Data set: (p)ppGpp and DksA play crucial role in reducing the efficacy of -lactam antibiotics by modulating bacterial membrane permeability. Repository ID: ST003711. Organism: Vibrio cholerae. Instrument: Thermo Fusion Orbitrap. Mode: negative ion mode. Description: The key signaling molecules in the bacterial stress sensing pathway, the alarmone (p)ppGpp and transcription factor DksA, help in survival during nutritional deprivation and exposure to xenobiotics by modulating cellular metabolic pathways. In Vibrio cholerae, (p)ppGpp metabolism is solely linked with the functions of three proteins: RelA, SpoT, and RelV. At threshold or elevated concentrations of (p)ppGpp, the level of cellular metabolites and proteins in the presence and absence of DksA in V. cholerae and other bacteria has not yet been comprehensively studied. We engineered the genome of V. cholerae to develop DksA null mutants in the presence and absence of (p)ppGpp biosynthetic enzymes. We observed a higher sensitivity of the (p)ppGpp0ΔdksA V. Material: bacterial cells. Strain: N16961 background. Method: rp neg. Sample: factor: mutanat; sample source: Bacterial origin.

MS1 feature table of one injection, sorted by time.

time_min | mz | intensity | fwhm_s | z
2.21 | 328.915 | 9.3e3 | 9 | -
2.21 | 378.935 | 7.7e3 | 7 | -
2.21 | 246.977 | 7.2e3 | 9 | -
2.21 | 217.952 | 7.1e3 | 9 | -
2.21 | 172.954 | 7.0e3 | 11 | -
2.21 | 430.894 | 6.5e3 | 9 | -
2.21 | 278.997 | 6.3e3 | 7 | -
2.21 | 491.920 | 6.2e3 | 7 | -
2.21 | 217.971 | 5.9e3 | 7 | -
2.21 | 295.922 | 5.7e3 | 7 | -
2.21 | 144.030 | 4.5e3 | 34 | -
2.21 | 189.957 | 4.4e3 | 9 | -
2.21 | 126.056 | 4.1e3 | 14 | -
2.23 | 204.034 | 2.2e4 | 14 | -
2.23 | 274.976 | 1.9e4 | 12 | -
2.23 | 151.026 | 1.7e4 | 9 | -
2.23 | 196.960 | 1.2e4 | 11 | -
2.23 | 298.930 | 1.1e4 | 11 | -
2.23 | 282.841 | 1.1e4 | 19 | -
2.23 | 325.089 | 1.1e4 | 9 | -
2.23 | 397.917 | 1.0e4 | 12 | -
2.23 | 284.932 | 9.8e3 | 11 | -
2.23 | 379.912 | 9.1e3 | 12 | -
2.23 | 346.920 | 8.1e3 | 9 | -
2.23 | 291.967 | 6.2e3 | 11 | -
2.23 | 368.980 | 4.4e3 | 7 | -
2.23 | 396.902 | 3.3e3 | 9 | -
2.26 | 389.079 | 1.6e4 | 16 | -
2.26 | 308.099 | 1.0e4 | 12 | -
2.26 | 342.964 | 7.3e3 | 11 | -
2.26 | 261.813 | 4.9e3 | 55 | -
2.26 | 226.016 | 4.7e3 | 11 | -
2.26 | 226.824 | 4.5e3 | 14 | -
2.26 | 197.852 | 4.3e3 | 32 | -
2.29 | 245.895 | 2.7e4 | 11 | -
2.29 | 346.056 | 2.3e4 | 19 | -
2.29 | 342.096 | 1.2e4 | 14 | -
2.29 | 216.880 | 1.1e4 | 14 | -
2.29 | 136.863 | 8.9e3 | 30 | -
2.29 | 191.855 | 8.9e3 | 14 | -
2.29 | 229.937 | 5.9e3 | 16 | -
2.29 | 438.584 | 5.6e3 | 35 | -
2.29 | 148.939 | 5.5e3 | 78 | -
2.29 | 159.879 | 4.6e3 | 97 | -
2.29 | 286.908 | 3.9e3 | 9 | -
2.29 | 307.896 | 3.4e3 | 11 | -
2.32 | 257.914 | 2.9e4 | 101 | -
2.32 | 175.025 | 2.0e4 | 9 | -
2.32 | 209.834 | 1.7e4 | 11 | -
2.32 | 307.856 | 1.4e4 | 78 | -
2.32 | 127.870 | 1.4e4 | 11 | -
2.32 | 226.909 | 1.4e4 | 14 | -
2.32 | 91.014 | 1.3e4 | 23 | -
2.32 | 231.871 | 1.1e4 | 97 | -
2.32 | 129.936 | 1.0e4 | 103 | -
2.32 | 209.919 | 1.0e4 | 97 | -
2.32 | 260.916 | 9.4e3 | 14 | -
2.32 | 232.859 | 8.5e3 | 14 | -
2.32 | 219.863 | 8.5e3 | 94 | -
2.32 | 189.871 | 8.2e3 | 83 | -
2.32 | 224.909 | 7.7e3 | 9 | -
2.32 | 114.990 | 6.2e3 | 76 | -
2.32 | 117.936 | 5.6e3 | 99 | -
2.32 | 182.900 | 4.5e3 | 12 | -
2.32 | 160.893 | 4.5e3 | 94 | -
2.32 | 320.092 | 4.2e3 | 11 | -
2.32 | 244.885 | 3.7e3 | 9 | -
2.32 | 391.888 | 3.6e3 | 23 | -
2.32 | 320.886 | 3.4e3 | 14 | -
2.32 | 403.879 | 3.4e3 | 7 | -
2.32 | 212.885 | 3.1e3 | 9 | -
2.32 | 274.859 | 2.6e3 | 11 | -
2.35 | 192.929 | 3.3e4 | 35 | -
2.35 | 150.983 | 2.2e4 | 88 | -
2.35 | 135.902 | 1.6e4 | 34 | -
2.35 | 134.866 | 1.3e4 | 97 | -
2.35 | 256.893 | 1.2e4 | 97 | -
2.35 | 173.926 | 1.2e4 | 16 | -
2.35 | 356.831 | 1.1e4 | 14 | -
2.35 | 182.919 | 7.6e3 | 25 | -
2.35 | 134.988 | 6.5e3 | 55 | -
2.35 | 228.905 | 5.6e3 | 16 | -
2.35 | 144.943 | 4.9e3 | 65 | -
2.35 | 283.913 | 4.9e3 | 9 | -
2.35 | 214.893 | 4.6e3 | 87 | -
2.35 | 157.014 | 4.5e3 | 9 | -
2.35 | 327.921 | 4.4e3 | 11 | -
2.35 | 186.929 | 4.3e3 | 9 | -
2.35 | 269.907 | 4.3e3 | 9 | -
2.35 | 185.118 | 4.0e3 | 19 | -
2.35 | 359.871 | 3.5e3 | 12 | -
2.35 | 370.887 | 3.5e3 | 7 | -
2.35 | 165.894 | 2.7e3 | 12 | -
2.38 | 316.042 | 1.8e4 | 9 | -
2.38 | 392.977 | 1.1e4 | 9 | -
2.38 | 238.025 | 8.9e3 | 11 | -
2.38 | 370.995 | 8.5e3 | 9 | -
2.38 | 159.894 | 4.3e3 | 88 | -
2.38 | 257.959 | 3.3e3 | 16 | -
2.38 | 91.055 | 3.1e3 | 21 | -
2.38 | 179.035 | 2.9e3 | 25 | -
2.41 | 132.868 | 3.1e4 | 44 | -
2.41 | 324.989 | 1.6e4 | 11 | -
2.41 | 88.988 | 9.9e3 | 99 | -
2.41 | 136.863 | 7.5e3 | 14 | -
2.41 | 325.997 | 4.2e3 | 11 | -
2.41 | 310.025 | 4.2e3 | 9 | -
2.41 | 383.123 | 3.8e3 | 7 | -
2.41 | 327.997 | 3.5e3 | 7 | -
2.41 | 442.959 | 3.5e3 | 9 | -
2.41 | 124.894 | 3.2e3 | 12 | -
2.41 | 278.853 | 3.2e3 | 23 | -
2.44 | 404.975 | 1.5e4 | 12 | -
2.44 | 333.032 | 1.4e4 | 12 | -
2.44 | 110.025 | 1.4e4 | 12 | -
2.44 | 540.044 | 1.2e4 | 9 | -
2.44 | 140.035 | 7.9e3 | 18 | -
2.44 | 385.990 | 7.1e3 | 14 | -
2.44 | 344.988 | 6.9e3 | 12 | -
2.44 | 303.018 | 4.5e3 | 11 | -
2.44 | 401.020 | 4.3e3 | 12 | -
2.47 | 377.956 | 3.1e4 | 12 | -
2.47 | 455.972 | 2.6e4 | 14 | -
2.47 | 359.032 | 2.5e4 | 12 | -
2.47 | 275.010 | 2.3e4 | 9 | -
2.47 | 342.987 | 2.3e4 | 12 | -
2.47 | 437.967 | 2.3e4 | 12 | -
2.47 | 360.998 | 2.1e4 | 14 | -
2.47 | 319.078 | 2.1e4 | 12 | -
2.47 | 341.030 | 1.9e4 | 12 | -
2.47 | 307.055 | 1.4e4 | 11 | -
2.47 | 369.008 | 1.4e4 | 12 | -
2.47 | 328.040 | 1.4e4 | 12 | -
2.47 | 290.065 | 1.2e4 | 12 | -
2.47 | 396.027 | 1.2e4 | 12 | -
2.47 | 327.024 | 1.2e4 | 12 | -
2.47 | 383.991 | 1.1e4 | 12 | -
2.47 | 473.074 | 9.4e3 | 7 | -
2.47 | 333.094 | 9.1e3 | 12 | -
2.47 | 331.037 | 8.5e3 | 12 | -
2.47 | 394.946 | 8.5e3 | 7 | -
2.47 | 379.953 | 8.1e3 | 11 | -
2.47 | 409.014 | 6.4e3 | 12 | -
2.47 | 347.027 | 6.0e3 | 11 | -
2.47 | 445.944 | 5.8e3 | 11 | -
2.47 | 141.056 | 4.8e3 | 14 | -
2.47 | 608.031 | 4.3e3 | 7 | -
2.47 | 229.036 | 4.1e3 | 7 | -
2.47 | 377.005 | 3.8e3 | 14 | -
2.47 | 280.036 | 3.3e3 | 9 | -
2.47 | 332.958 | 3.2e3 | 9 | -
2.47 | 247.924 | 2.6e3 | 11 | -
2.50 | 369.924 | 2.5e4 | 14 | -
2.50 | 341.039 | 2.1e4 | 12 | -
2.50 | 200.056 | 2.0e4 | 12 | -
2.50 | 244.060 | 1.9e4 | 12 | -
2.50 | 104.954 | 1.5e4 | 21 | -
2.50 | 301.021 | 1.4e4 | 12 | -
2.50 | 477.954 | 9.3e3 | 14 | -
2.50 | 487.132 | 8.0e3 | 9 | -
2.50 | 472.963 | 7.1e3 | 12 | -
2.50 | 407.898 | 6.8e3 | 12 | -
2.50 | 357.043 | 6.7e3 | 11 | -
2.50 | 427.938 | 5.6e3 | 11 | -
2.50 | 395.011 | 4.9e3 | 9 | -
2.50 | 371.921 | 4.8e3 | 9 | -
2.50 | 243.015 | 4.4e3 | 9 | -
2.50 | 373.020 | 4.2e3 | 11 | -
2.50 | 447.025 | 3.9e3 | 7 | -
2.50 | 155.071 | 2.7e3 | 11 | -
2.50 | 289.128 | 2.6e3 | 11 | -
2.53 | 403.904 | 2.1e4 | 14 | -
2.53 | 405.901 | 2.0e4 | 14 | -
2.53 | 190.018 | 1.1e4 | 9 | -
2.53 | 90.996 | 9.0e3 | 12 | -
2.53 | 152.035 | 7.4e3 | 14 | -
2.53 | 390.993 | 4.7e3 | 9 | -
2.53 | 112.023 | 4.1e3 | 19 | -
2.53 | 257.955 | 3.3e3 | 21 | -
2.53 | 505.955 | 3.0e3 | 12 | -
2.53 | 363.893 | 2.7e3 | 16 | -
2.56 | 171.030 | 2.4e4 | 16 | -
2.56 | 410.975 | 5.1e3 | 12 | -
2.56 | 146.931 | 4.9e3 | 94 | -
2.56 | 304.870 | 4.2e3 | 11 | -
2.56 | 135.031 | 3.9e3 | 48 | -
2.56 | 456.976 | 3.9e3 | 11 | -
2.56 | 377.844 | 3.2e3 | 11 | -
2.59 | 146.923 | 2.6e4 | 12 | -
2.59 | 336.060 | 1.1e4 | 14 | -
2.59 | 180.053 | 4.4e3 | 11 | -
2.59 | 223.902 | 4.0e3 | 96 | -
2.59 | 304.915 | 3.0e3 | 19 | -
2.62 | 221.843 | 3.4e4 | 69 | -
2.62 | 127.040 | 3.1e4 | 14 | -
2.62 | 197.902 | 2.3e4 | 97 | -
2.62 | 245.895 | 2.0e4 | 9 | -
2.62 | 173.926 | 1.3e4 | 83 | -
2.62 | 292.909 | 1.1e4 | 81 | -
2.62 | 161.850 | 9.9e3 | 9 | -
2.62 | 208.935 | 9.8e3 | 55 | -
2.62 | 142.996 | 9.3e3 | 96 | -
2.62 | 323.900 | 8.9e3 | 78 | -
2.62 | 416.847 | 8.1e3 | 81 | -
2.62 | 91.235 | 7.8e3 | 23 | -
2.62 | 172.868 | 7.2e3 | 94 | -
2.62 | 193.012 | 7.2e3 | 12 | -
2.62 | 90.773 | 6.9e3 | 18 | -
2.62 | 136.910 | 6.1e3 | 90 | -
2.62 | 283.913 | 5.8e3 | 74 | -
2.62 | 182.900 | 5.7e3 | 11 | -
2.62 | 369.844 | 5.4e3 | 14 | -
2.62 | 199.887 | 5.2e3 | 76 | -
2.62 | 213.873 | 4.6e3 | 76 | -
2.62 | 183.913 | 4.4e3 | 74 | -
2.62 | 157.863 | 4.2e3 | 9 | -
2.62 | 125.024 | 3.3e3 | 7 | -
2.62 | 94.925 | 3.1e3 | 28 | -
2.62 | 170.944 | 3.1e3 | 12 | -
2.65 | 229.874 | 2.7e4 | 99 | -
2.65 | 163.897 | 1.2e4 | 78 | -
2.65 | 191.931 | 4.2e3 | 25 | -
2.65 | 433.872 | 4.0e3 | 16 | -
2.65 | 433.837 | 3.8e3 | 21 | -
2.65 | 181.938 | 3.4e3 | 18 | -
2.68 | 119.947 | 3.6e4 | 35 | -
2.68 | 261.028 | 5.7e3 | 11 | -
2.71 | 210.950 | 1.0e4 | 97 | -
2.71 | 217.119 | 1.0e4 | 9 | -
2.71 | 370.998 | 9.8e3 | 9 | -
2.71 | 324.992 | 8.5e3 | 7 | -
2.71 | 295.905 | 6.6e3 | 81 | -
2.71 | 179.981 | 5.5e3 | 60 | -
2.71 | 263.956 | 4.8e3 | 76 | -
2.71 | 280.014 | 4.6e3 | 9 | -
2.71 | 190.888 | 4.1e3 | 21 | -
2.71 | 257.919 | 3.6e3 | 12 | -
2.71 | 240.929 | 3.5e3 | 16 | -
2.71 | 161.894 | 3.2e3 | 9 | -
2.71 | 92.010 | 3.0e3 | 14 | -
2.74 | 321.015 | 2.9e4 | 9 | -
2.74 | 276.018 | 1.9e4 | 9 | -
2.74 | 342.997 | 1.6e4 | 9 | -
2.74 | 389.003 | 1.3e4 | 9 | -
2.74 | 278.018 | 1.2e4 | 9 | -
2.74 | 232.932 | 1.2e4 | 101 | -
2.74 | 410.985 | 9.2e3 | 7 | -
2.74 | 292.000 | 7.4e3 | 7 | -
2.74 | 317.021 | 7.0e3 | 7 | -
2.74 | 456.990 | 5.5e3 | 7 | -
2.74 | 186.929 | 5.4e3 | 64 | -
2.74 | 191.931 | 4.8e3 | 19 | -
2.74 | 174.887 | 4.4e3 | 69 | -
2.74 | 393.850 | 3.9e3 | 11 | -
2.74 | 182.955 | 3.7e3 | 51 | -
2.77 | 228.960 | 2.3e4 | 76 | -
2.77 | 200.056 | 1.5e4 | 16 | -
2.77 | 173.007 | 5.2e3 | 50 | -
2.77 | 130.087 | 5.2e3 | 14 | -
2.77 | 286.908 | 5.2e3 | 83 | -
2.77 | 246.965 | 3.9e3 | 44 | -
2.77 | 324.943 | 3.6e3 | 50 | -
2.77 | 282.880 | 3.4e3 | 19 | -
2.77 | 329.839 | 3.3e3 | 16 | -
2.77 | 188.861 | 3.1e3 | 12 | -
2.77 | 90.952 | 3.1e3 | 16 | -
2.77 | 188.888 | 2.8e3 | 16 | -
2.77 | 469.913 | 2.7e3 | 12 | -
2.80 | 195.968 | 1.2e4 | 60 | -
2.80 | 664.057 | 6.5e3 | 27 | -
2.80 | 245.114 | 5.9e3 | 7 | -
2.80 | 177.040 | 5.3e3 | 106 | -
2.80 | 233.947 | 4.6e3 | 25 | -
2.80 | 257.857 | 3.4e3 | 12 | -
2.80 | 164.896 | 2.7e3 | 11 | -
2.80 | 85.029 | 2.4e3 | 14 | -
2.80 | 273.945 | 2.3e3 | 16 | -
2.82 | 321.050 | 3.6e4 | 18 | -
2.82 | 488.829 | 6.6e3 | 69 | -
2.82 | 231.135 | 6.2e3 | 7 | -
2.82 | 492.806 | 4.7e3 | 76 | -
2.82 | 263.856 | 4.4e3 | 67 | -
2.82 | 195.855 | 4.2e3 | 81 | -
2.82 | 220.845 | 4.0e3 | 19 | -
2.82 | 628.070 | 3.8e3 | 19 | -
2.82 | 247.924 | 3.8e3 | 11 | -
2.82 | 158.847 | 3.1e3 | 35 | -
2.82 | 101.934 | 2.6e3 | 32 | -
2.85 | 242.011 | 2.1e4 | 11 | -
2.85 | 135.902 | 1.5e4 | 65 | -
2.85 | 90.993 | 1.3e4 | 35 | -
2.85 | 259.001 | 6.8e3 | 18 | -
2.85 | 76.012 | 5.9e3 | 69 | -
2.85 | 262.912 | 5.4e3 | 96 | -
2.85 | 146.934 | 5.0e3 | 92 | -
2.85 | 235.909 | 4.7e3 | 11 | -
2.85 | 363.893 | 4.6e3 | 32 | -
2.85 | 232.945 | 3.2e3 | 21 | -
2.85 | 291.865 | 2.5e3 | 12 | -
2.88 | 174.023 | 2.6e4 | 11 | -
2.88 | 307.896 | 5.2e3 | 78 | -
2.88 | 126.881 | 4.5e3 | 71 | -
2.88 | 284.838 | 4.1e3 | 64 | -
2.88 | 273.884 | 3.2e3 | 11 | -
2.88 | 257.919 | 3.2e3 | 51 | -
2.88 | 160.844 | 2.9e3 | 25 | -
2.91 | 371.901 | 2.7e4 | 83 | -
2.91 | 91.014 | 1.4e4 | 21 | -
2.91 | 224.827 | 6.5e3 | 62 | -
2.91 | 213.883 | 3.5e3 | 18 | -
2.94 | 218.028 | 2.3e4 | 9 | -
2.94 | 127.015 | 1.8e4 | 420 | -
2.94 | 216.877 | 1.3e4 | 80 | -
2.94 | 203.937 | 9.7e3 | 168 | -
2.94 | 196.944 | 5.5e3 | 99 | -
2.94 | 269.026 | 5.1e3 | 7 | -
2.94 | 196.926 | 3.0e3 | 18 | -
2.94 | 296.948 | 2.9e3 | 18 | -
2.97 | 201.038 | 3.5e4 | 9 | -
2.97 | 191.009 | 6.9e3 | 7 | -
2.97 | 94.995 | 3.9e3 | 16 | -
2.97 | 194.856 | 3.4e3 | 41 | -
2.97 | 247.892 | 3.3e3 | 11 | -
2.97 | 165.929 | 2.8e3 | 9 | -
3.00 | 192.929 | 3.4e4 | 12 | -
3.00 | 209.949 | 1.5e4 | 81 | -
3.00 | 103.040 | 1.3e4 | 67 | -
3.00 | 241.899 | 1.2e4 | 37 | -
3.00 | 252.997 | 1.1e4 | 11 | -
3.00 | 215.887 | 8.5e3 | 11 | -
3.00 | 302.899 | 7.0e3 | 99 | -
3.00 | 271.921 | 6.9e3 | 7 | -
3.00 | 253.861 | 6.6e3 | 7 | -
3.00 | 217.884 | 6.5e3 | 9 | -
3.00 | 141.056 | 5.6e3 | 34 | -
3.00 | 246.865 | 5.3e3 | 96 | -
3.00 | 136.894 | 4.0e3 | 19 | -
3.00 | 455.863 | 2.5e3 | 12 | -
3.03 | 261.892 | 1.0e4 | 11 | -
3.03 | 251.864 | 9.5e3 | 5 | -
3.03 | 281.950 | 7.2e3 | 16 | -
3.03 | 263.071 | 6.5e3 | 9 | -
3.03 | 225.916 | 5.8e3 | 7 | -
3.03 | 197.852 | 4.4e3 | 32 | -
3.03 | 311.875 | 4.1e3 | 11 | -
3.03 | 732.044 | 3.5e3 | 14 | -
3.03 | 159.986 | 3.2e3 | 25 | -
3.03 | 333.895 | 3.1e3 | 12 | -
3.03 | 110.985 | 3.0e3 | 25 | -
3.03 | 274.859 | 2.9e3 | 28 | -
3.06 | 633.127 | 2.4e4 | 23 | 1
3.06 | 246.062 | 1.6e4 | 12 | -
3.06 | 655.109 | 8.5e3 | 23 | -
3.06 | 162.042 | 6.6e3 | 9 | -
3.06 | 91.235 | 6.6e3 | 51 | -
3.06 | 118.932 | 4.2e3 | 50 | -
3.06 | 162.933 | 4.0e3 | 37 | -
3.06 | 373.173 | 4.0e3 | 9 | -
3.06 | 677.091 | 3.3e3 | 16 | -
3.09 | 117.019 | 3.6e4 | 42 | -
3.09 | 299.919 | 1.5e4 | 101 | -
3.09 | 148.061 | 6.5e3 | 260 | -
3.09 | 343.894 | 6.4e3 | 60 | -
3.09 | 304.914 | 4.5e3 | 18 | -
3.09 | 385.868 | 3.5e3 | 44 | -
3.09 | 475.837 | 3.2e3 | 18 | -
3.09 | 226.900 | 3.0e3 | 19 | -
3.12 | 228.051 | 6.2e3 | 11 | -
3.12 | 437.831 | 4.7e3 | 44 | -
3.12 | 247.885 | 4.1e3 | 39 | -
3.12 | 250.921 | 3.5e3 | 19 | -
3.15 | 192.929 | 3.1e4 | 48 | -
3.15 | 168.949 | 4.7e3 | 94 | -
3.15 | 507.876 | 4.4e3 | 74 | -
3.15 | 170.944 | 4.0e3 | 27 | -
3.15 | 360.971 | 3.0e3 | 51 | -
3.18 | 218.049 | 1.0e4 | 11 | -
3.18 | 90.995 | 9.2e3 | 37 | -
3.18 | 311.100 | 9.1e3 | 21 | -
3.18 | 403.879 | 4.7e3 | 73 | -
3.18 | 94.925 | 4.1e3 | 44 | -
3.18 | 201.113 | 3.7e3 | 21 | -
3.18 | 191.930 | 2.8e3 | 11 | -
3.21 | 337.044 | 3.5e4 | 14 | 1
3.21 | 245.895 | 2.3e4 | 64 | -
3.21 | 421.884 | 7.1e3 | 58 | -
3.21 | 231.944 | 7.1e3 | 73 | -
3.21 | 92.928 | 6.5e3 | 94 | -
3.21 | 181.917 | 4.9e3 | 48 | -
3.21 | 291.884 | 4.9e3 | 50 | -
3.21 | 342.825 | 3.8e3 | 28 | -
3.21 | 215.129 | 3.0e3 | 27 | -
3.21 | 168.887 | 2.8e3 | 28 | -
3.21 | 74.025 | 2.7e3 | 11 | -
3.21 | 136.894 | 2.4e3 | 9 | -
3.24 | 199.805 | 2.9e4 | 21 | -
3.24 | 102.019 | 2.8e4 | 338 | -
3.24 | 227.894 | 2.1e4 | 99 | -
3.24 | 146.961 | 1.3e4 | 34 | -
3.24 | 187.874 | 1.2e4 | 76 | -
